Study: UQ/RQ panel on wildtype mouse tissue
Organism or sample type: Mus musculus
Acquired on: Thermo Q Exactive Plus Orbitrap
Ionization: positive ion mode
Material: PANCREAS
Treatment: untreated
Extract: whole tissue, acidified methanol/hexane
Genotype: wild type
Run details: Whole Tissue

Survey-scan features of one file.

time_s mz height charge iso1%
601 879.479 2.1e4 - -
601 842.448 1.6e4 - -
601 999.503 1.6e4 - -
601 857.516 4.7e4 - -
601 929.506 4.3e4 1 54
601 920.460 2.4e4 1 56
601 880.474 2.1e4 - -
601 698.500 2.0e4 - -
601 989.477 1.6e4 1 68
601 849.532 1.6e4 - -
601 868.449 1.6e4 - -
602 848.539 3.4e4 - -
602 872.534 3.3e4 1 63
602 876.442 3.2e4 - -
602 856.504 3.0e4 - -
602 892.454 2.4e4 - -
602 989.466 1.9e4 1 58
602 954.426 1.6e4 - -
602 853.470 2.0e4 - -
602 848.551 3.8e4 - -
602 874.551 2.7e4 - -
602 971.469 2.2e4 - -
602 917.515 2.1e4 - -
602 945.467 2.0e4 - -
602 913.442 1.6e4 - -
602 935.570 1.5e4 - -
602 828.557 4.8e4 - -
602 933.540 3.8e4 - -
602 944.433 3.5e4 - -
602 726.540 2.6e4 - -
602 878.569 3.1e4 - -
602 862.556 2.9e4 - -
602 852.442 2.1e4 - -
602 829.561 3.0e4 - -
602 693.526 2.3e4 - -
602 918.553 2.1e4 - -
603 833.583 4.4e4 - -
603 830.563 3.2e4 - -
603 944.532 2.6e4 - -
603 900.576 2.5e4 - -
